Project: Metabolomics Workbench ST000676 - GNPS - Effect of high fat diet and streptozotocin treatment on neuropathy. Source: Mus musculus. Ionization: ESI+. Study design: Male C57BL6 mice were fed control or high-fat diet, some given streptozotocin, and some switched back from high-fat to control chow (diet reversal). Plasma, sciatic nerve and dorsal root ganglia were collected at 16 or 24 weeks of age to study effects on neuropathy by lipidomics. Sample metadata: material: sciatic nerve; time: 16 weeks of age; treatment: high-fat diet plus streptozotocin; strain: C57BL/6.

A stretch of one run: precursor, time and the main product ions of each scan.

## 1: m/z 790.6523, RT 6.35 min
strong (>30%): 605.5488
medium (5-30%): 649.5195
weak (<5%): 352.2848 732.5544

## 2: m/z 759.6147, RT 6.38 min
strong (>30%): 184.0732 185.0757
medium (5-30%): 124.9999 757.1542

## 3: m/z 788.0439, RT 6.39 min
strong (>30%): 603.5355
medium (5-30%): 184.0713
weak (<5%): 782.5754

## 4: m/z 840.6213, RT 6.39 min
strong (>30%): 655.5658 699.5353 782.5703
weak (<5%): 184.0721

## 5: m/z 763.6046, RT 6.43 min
strong (>30%): 763.5996
medium (5-30%): 184.0722 578.5231
weak (<5%): 185.0758 186.0786 187.0799 622.4963 622.5440 720.4581 720.4848

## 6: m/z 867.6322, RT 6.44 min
strong (>30%): 682.5875 809.5908
medium (5-30%): 681.5826
weak (<5%): 184.0730 808.5884

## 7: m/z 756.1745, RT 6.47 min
strong (>30%): 184.0708 576.5396 738.5947
medium (5-30%): 185.0751 262.2550 558.5191 594.5651 599.5062 599.5381 696.4503 696.4998 753.5656 754.5193
weak (<5%): 550.4911

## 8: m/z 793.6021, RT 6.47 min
strong (>30%): 606.5540 607.5588 608.5615
medium (5-30%): 652.5314
weak (<5%): 605.5515

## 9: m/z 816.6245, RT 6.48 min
strong (>30%): 631.5668 675.5356 758.5716
medium (5-30%): 184.0728

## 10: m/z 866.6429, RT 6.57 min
strong (>30%): 681.5818 808.5832
weak (<5%): 184.0739

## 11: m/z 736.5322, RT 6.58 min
strong (>30%): 736.5385
medium (5-30%): 184.0732 339.2896 398.2450 595.5090
weak (<5%): 185.0755 186.0773 361.2735 376.2620 462.2980 718.5160

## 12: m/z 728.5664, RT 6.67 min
strong (>30%): 548.5406 710.5950
medium (5-30%): 264.2690 530.5317 566.5505

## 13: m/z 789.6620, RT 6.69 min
strong (>30%): 604.5376 731.6053
medium (5-30%): 184.0731 603.5389 605.5503

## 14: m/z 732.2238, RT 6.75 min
strong (>30%): 184.0733
medium (5-30%): 185.0767 590.5286
weak (<5%): 591.5309

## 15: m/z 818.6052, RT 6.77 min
strong (>30%): 760.5873 818.6128
medium (5-30%): 184.0730 677.5536

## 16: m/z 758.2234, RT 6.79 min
strong (>30%): 184.0730
medium (5-30%): 185.0753

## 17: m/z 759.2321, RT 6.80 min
strong (>30%): 184.0732
medium (5-30%): 185.0730 734.5688 735.5627 756.5558 757.5662
weak (<5%): 125.0000 480.3140 605.5488 724.4999 735.5975 757.5373

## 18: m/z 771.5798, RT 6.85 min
strong (>30%): 184.0730 591.5563 753.6057 760.5827
medium (5-30%): 262.2525 263.2561 573.5440 599.4998 628.5381 629.5400 630.5421 723.4995 761.5840
weak (<5%): 185.0761

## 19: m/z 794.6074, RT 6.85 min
strong (>30%): 653.5446 794.5984
medium (5-30%): 184.0726
weak (<5%): 651.5349 652.5408

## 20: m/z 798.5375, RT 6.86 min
strong (>30%): 337.2743 339.2893 601.5193 619.5305 739.4658
medium (5-30%): 184.0728 780.6260
weak (<5%): 600.5639 618.5701 655.5591

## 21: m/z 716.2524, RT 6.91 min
strong (>30%): 184.0732 340.2888 575.4971 575.5410 577.5018 601.4988
medium (5-30%): 575.5193

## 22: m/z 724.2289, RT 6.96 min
strong (>30%): 339.2920 361.2694 364.2596 583.4964
medium (5-30%): 337.2704 386.2336

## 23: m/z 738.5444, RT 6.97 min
strong (>30%): 738.5486
medium (5-30%): 361.2749 378.2779 597.5264
weak (<5%): 184.0709 203.1799 262.2534 263.2570 264.2641 280.2984 293.2841 349.2768 484.2837 720.5199

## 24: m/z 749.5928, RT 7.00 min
strong (>30%): 749.5892
medium (5-30%): 184.0730 313.2730 314.2784 552.5056 570.5167
weak (<5%): 185.0761 341.3019 551.5060 569.5115 604.5388 606.5394 608.5537 732.6180

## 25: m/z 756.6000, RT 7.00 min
strong (>30%): 756.5981
medium (5-30%): 184.0718 576.5613 738.6098
weak (<5%): 262.2536 263.2611 264.2622 558.5429 575.5511 594.5643 594.5892 615.5412 697.4891 737.6196

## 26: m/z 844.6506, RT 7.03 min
strong (>30%): 659.5979 786.6016
weak (<5%): 184.0732

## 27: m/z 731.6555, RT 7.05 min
strong (>30%): 551.5598 569.5702
medium (5-30%): 184.0734 284.2942 550.5569 568.5670
weak (<5%): 285.2976 533.5516 713.6082

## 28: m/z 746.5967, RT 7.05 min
strong (>30%): 605.5427
medium (5-30%): 603.5362 604.5397
weak (<5%): 184.0732

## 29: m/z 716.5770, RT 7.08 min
strong (>30%): 339.2896 340.2941 341.2968 377.2625 575.5273
medium (5-30%): 325.2758 326.2792 327.2779 376.2637 378.2663 390.2804 391.2767 574.5322 601.5173

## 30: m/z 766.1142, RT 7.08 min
strong (>30%): 379.2805 387.2918 388.2947 586.5436 624.5597 625.5023 625.5305
medium (5-30%): 184.0747 378.2891 389.3036 405.2883 625.5795 627.5562 723.4553

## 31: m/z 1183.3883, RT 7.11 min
strong (>30%): 1120.3628 1183.3861
medium (5-30%): 289.1516 993.6450 1050.1887 1087.3363 1120.6949 1139.3701 1173.2675 1177.7129
weak (<5%): 614.3315 937.1204 1123.7394 1177.3844

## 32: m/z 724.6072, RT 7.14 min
strong (>30%): 681.4864 724.6085
medium (5-30%): 264.2662 544.5477 561.5263 583.5040 722.2426
weak (<5%): 164.0081 250.2538 278.2831 339.2880 361.2776 364.2620 441.2336

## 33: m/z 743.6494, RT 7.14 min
strong (>30%): 563.5602 725.6131
medium (5-30%): 264.2689 265.2720 545.5521 562.5609 581.5780 602.5268 603.5291 628.5427
weak (<5%): 684.5057

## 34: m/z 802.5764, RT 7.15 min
strong (>30%): 802.5798
medium (5-30%): 390.2785 413.3067 661.5576 744.5934
weak (<5%): 184.0741 522.3558 536.3147 770.6302 784.5734

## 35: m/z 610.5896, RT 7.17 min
strong (>30%): 592.5656 610.5886
medium (5-30%): 59.0625 264.2685 574.5566 575.4971
weak (<5%): 252.2679 282.2803 312.2615 313.2670 338.2779 339.2809 534.5285 562.5558

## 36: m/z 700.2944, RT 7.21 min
strong (>30%): 313.2685 362.2495 364.2603 390.2642
medium (5-30%): 311.2570

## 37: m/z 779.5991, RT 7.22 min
strong (>30%): 389.3064 390.3076 391.2807 638.5579
medium (5-30%): 385.2742 386.2784 387.2779 388.2831 392.2959 393.2964 394.3004 513.3145 637.5533 761.5656

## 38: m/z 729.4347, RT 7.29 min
strong (>30%): 339.2906 340.2945 390.2781 391.2824 588.5448
medium (5-30%): 292.3015 462.3000 463.3040 587.5412 711.5544
weak (<5%): 293.3050 305.2856 306.2889 727.2365

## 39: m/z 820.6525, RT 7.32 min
strong (>30%): 184.0729 762.6025
medium (5-30%): 679.5684
weak (<5%): 635.5897

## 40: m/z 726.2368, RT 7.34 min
strong (>30%): 339.2891 388.2632 390.2716 585.5168
medium (5-30%): 337.2639 337.2833 390.2853
weak (<5%): 149.1329

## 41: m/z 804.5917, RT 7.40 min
strong (>30%): 804.5974
medium (5-30%): 389.3074 390.2780 415.3200 663.5737
weak (<5%): 184.0723 387.2849 388.2681 416.2951 417.3378 605.5365 619.5801 746.6120 788.6187

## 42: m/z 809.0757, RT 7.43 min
strong (>30%): 628.6024 790.6550
medium (5-30%): 264.2674 610.5909 629.6067 646.6168 791.6595
weak (<5%): 262.2520

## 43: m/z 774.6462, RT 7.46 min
strong (>30%): 184.0738 594.5836 612.5952
medium (5-30%): 605.5494 633.5765
weak (<5%): 339.2903 576.5718 632.5757

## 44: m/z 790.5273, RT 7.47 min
strong (>30%): 184.0738 185.0767
medium (5-30%): 186.0784 264.2694 605.5515 610.5943 788.1041
weak (<5%): 125.0002 628.6028

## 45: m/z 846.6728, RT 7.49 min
strong (>30%): 661.6140 788.6191
medium (5-30%): 184.0736

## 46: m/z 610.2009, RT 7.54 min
strong (>30%): 355.0712 575.5040
medium (5-30%): 221.0842 267.0002 281.0525 311.2591 337.2741 339.2903 400.9862 415.0378 577.1283
weak (<5%): 313.2707 326.9698 371.1098

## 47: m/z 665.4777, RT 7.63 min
strong (>30%): 496.2693 497.2727 552.3301 553.3371 609.3995
medium (5-30%): 440.2055 441.2105 495.2697 608.3959 647.6183
weak (<5%): 384.1487 385.1505 439.2042 551.3259

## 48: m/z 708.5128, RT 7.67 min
strong (>30%): 663.4563 708.5098
medium (5-30%): 495.2796 551.3277 607.3896
weak (<5%): 439.2091 495.2576 667.2175

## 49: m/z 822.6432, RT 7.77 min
strong (>30%): 804.6720 822.6484
medium (5-30%): 642.6164
weak (<5%): 184.0728 264.2687 278.2838 624.6088 660.6258

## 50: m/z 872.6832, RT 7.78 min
strong (>30%): 687.6279 814.6833
medium (5-30%): 184.0725 813.6821

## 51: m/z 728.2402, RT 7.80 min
strong (>30%): 339.2926 390.2704
medium (5-30%): 292.2968 462.2807 587.5398
weak (<5%): 245.2273 247.2516 710.5610

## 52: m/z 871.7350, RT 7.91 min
strong (>30%): 813.6814
medium (5-30%): 184.0725 686.6171 766.6534 784.6715 795.6828
weak (<5%): 604.6019 632.6242

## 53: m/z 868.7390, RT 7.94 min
strong (>30%): 868.7346
medium (5-30%): 630.6201 792.6729 810.6833
weak (<5%): 59.0632 264.2690 612.6089 648.6292 865.9635

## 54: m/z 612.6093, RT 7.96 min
strong (>30%): 313.2749 339.2913 577.5211
medium (5-30%): 595.5261
weak (<5%): 264.2711

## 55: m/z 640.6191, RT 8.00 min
strong (>30%): 622.6134 640.6214
medium (5-30%): 339.2850 340.2938 341.2932 605.5430
weak (<5%): 266.2765 284.2993 356.3520 604.6132 605.4891 623.5599

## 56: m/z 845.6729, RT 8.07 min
strong (>30%): 845.6800
medium (5-30%): 184.0729 648.6327 666.6389 828.6908
weak (<5%): 185.0758 186.0784 607.6205 625.6384 660.6001 787.6807 842.9863

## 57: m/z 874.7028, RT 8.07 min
strong (>30%): 689.6466 816.6531
medium (5-30%): 184.0728

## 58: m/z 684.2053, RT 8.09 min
strong (>30%): 684.2014
medium (5-30%): 341.0196 355.0719 429.0893
weak (<5%): 147.0648 207.0329 221.0840 267.0014 281.0509 400.9696 400.9909 651.1609

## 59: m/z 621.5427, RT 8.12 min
strong (>30%): 337.2750 339.2918 341.3073 603.5324 603.5865 621.5516
medium (5-30%): 262.2494 262.2633 263.2600 265.2751 338.2823 340.2958 509.1717 586.5233

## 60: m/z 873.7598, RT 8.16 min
strong (>30%): 688.6320 815.7005
medium (5-30%): 184.0733 687.6307

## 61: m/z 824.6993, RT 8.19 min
strong (>30%): 644.6371 806.6912 824.6888
medium (5-30%): 264.2683 626.6227 662.6467 683.5986 765.5923
weak (<5%): 278.2847 641.6023

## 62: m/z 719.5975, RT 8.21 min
strong (>30%): 719.5916
medium (5-30%): 184.0731 578.5178 578.5353 604.5222 604.5599
weak (<5%): 59.0605 339.2831 603.5269 702.5356

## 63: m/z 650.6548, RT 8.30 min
strong (>30%): 264.2694 632.6349
medium (5-30%): 614.6277
weak (<5%): 282.2785

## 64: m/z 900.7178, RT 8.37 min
strong (>30%): 842.6650
medium (5-30%): 184.0726 632.6326 633.6370 715.6581 794.6826 795.6911 812.7007 813.7035

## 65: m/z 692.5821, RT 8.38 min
strong (>30%): 692.5872
medium (5-30%): 393.2994 395.3138 407.3193 421.3311 573.4871 577.5208 587.5016 601.5170 674.6502 675.5663
weak (<5%): 343.3121 656.6287 657.5768

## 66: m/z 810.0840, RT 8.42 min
strong (>30%): 419.3508 630.6219 669.6243 791.6567 792.6628
medium (5-30%): 184.0746 264.2767 362.2725 392.3024 421.3644 494.3932 542.3673 544.3743 792.7039

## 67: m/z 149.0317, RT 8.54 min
strong (>30%): 65.0401 93.0333 121.0284

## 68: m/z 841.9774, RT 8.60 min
strong (>30%): 184.0731 661.6696 679.6742
medium (5-30%): 658.6458 678.6725 782.6057 823.7103 837.6821 839.6904
weak (<5%): 660.6686 782.6358 815.7026 838.6718 838.6995

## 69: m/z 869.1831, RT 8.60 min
strong (>30%): 184.0733 809.5919 844.6846 845.6788 866.6539 866.6845 867.6653 869.1784
medium (5-30%): 146.9827 683.5958 684.5869 685.6050 710.6063 808.5877

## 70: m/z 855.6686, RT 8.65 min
strong (>30%): 714.6492 844.6786 855.6744
medium (5-30%): 184.0730 807.5914
weak (<5%): 683.5970 713.6469 845.6832

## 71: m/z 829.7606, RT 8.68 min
strong (>30%): 184.0730 688.6334
medium (5-30%): 649.6523 667.6812 687.6298 811.6954

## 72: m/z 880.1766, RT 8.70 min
strong (>30%): 866.6645 867.6648 880.1660
medium (5-30%): 184.0729 709.6025 807.5927 808.5909 833.6165 834.6111
weak (<5%): 683.5753 683.5959 710.5938 844.6902 871.6945

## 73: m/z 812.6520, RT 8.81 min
strong (>30%): 794.6890 812.6617
medium (5-30%): 264.2698 392.2944 421.3670 423.3849 632.6345 671.6343
weak (<5%): 184.0723 390.2766 395.3481 614.6264 627.5369 650.6428

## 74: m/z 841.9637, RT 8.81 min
strong (>30%): 661.6689 823.7227
medium (5-30%): 264.2683 265.2719 643.6581 660.6693 679.6803
weak (<5%): 184.0729

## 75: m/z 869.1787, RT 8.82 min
strong (>30%): 184.0735 844.6805 845.6875 866.6680 867.6652 869.1799
medium (5-30%): 146.9816 663.6248 683.5872 684.5987 685.6093 807.5848 809.5895 833.6061

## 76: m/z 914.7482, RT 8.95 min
strong (>30%): 879.7460
medium (5-30%): 599.5031 601.5182 615.4980 617.5126 690.6475 856.6849 897.7567
weak (<5%): 597.4852

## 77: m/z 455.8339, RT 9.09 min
strong (>30%): 321.2119 455.8323
medium (5-30%): 163.0130 407.3083 407.3255

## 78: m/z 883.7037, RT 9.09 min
strong (>30%): 872.7132 883.6979
medium (5-30%): 184.0721 711.6268 835.6171
weak (<5%): 873.7115

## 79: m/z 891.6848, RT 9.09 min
strong (>30%): 891.6845
medium (5-30%): 576.5118 590.4581 856.7503 874.7645
weak (<5%): 504.3461 575.5056 601.5200 618.5247 689.6456 707.4958 838.7505 872.6915 872.7219

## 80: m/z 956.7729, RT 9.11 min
strong (>30%): 873.7155 898.7265 956.7814
medium (5-30%): 184.0726

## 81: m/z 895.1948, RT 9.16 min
strong (>30%): 711.6283 835.6219 895.1943
medium (5-30%): 146.9811 689.6469 712.6329 836.6243
weak (<5%): 690.6499 891.8401

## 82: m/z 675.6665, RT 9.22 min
strong (>30%): 640.6289
medium (5-30%): 360.3523 675.6670
weak (<5%): 658.6409

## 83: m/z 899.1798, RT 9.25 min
strong (>30%): 184.0730
medium (5-30%): 504.3441 899.1740
weak (<5%): 124.9995 881.7614

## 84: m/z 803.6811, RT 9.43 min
strong (>30%): 803.6829
medium (5-30%): 413.2676 662.6102
weak (<5%): 59.0619 184.0711 339.2826 366.3732 578.5304 641.6338 662.6382 688.6100 688.6343 743.6155 785.6718

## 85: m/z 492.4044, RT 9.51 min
strong (>30%): 102.1273 492.4088
medium (5-30%): 321.2164 391.2927 462.8467
weak (<5%): 336.1912

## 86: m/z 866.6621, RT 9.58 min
strong (>30%): 571.4728 595.4730 849.6999
medium (5-30%): 261.2214 569.4559 577.5187 592.5004 593.5106 597.4828 599.5026 683.5917 807.5876 831.6856
weak (<5%): 573.4940

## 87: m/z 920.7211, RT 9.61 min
strong (>30%): 603.5349 885.7876 903.8033
medium (5-30%): 491.3731 493.3893 575.5059 601.5152 605.5485 619.5255 621.5359 737.6439 775.6718 861.6296
weak (<5%): 577.5193

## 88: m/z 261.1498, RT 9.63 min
strong (>30%): 98.9736
medium (5-30%): 140.0039 141.0040 158.9999 159.0328 160.0120 201.0612 226.1878 244.1467

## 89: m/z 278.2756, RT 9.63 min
strong (>30%): 149.0221 158.0116
medium (5-30%): 98.9744 205.0830 218.0773
weak (<5%): 218.0372 261.2400

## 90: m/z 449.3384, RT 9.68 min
strong (>30%): 59.0619 449.3413
weak (<5%): 58.8882

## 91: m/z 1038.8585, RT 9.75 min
strong (>30%): 1020.8868 1038.8724
medium (5-30%): 577.5173 602.5884 620.6013
weak (<5%): 313.2733 339.2901
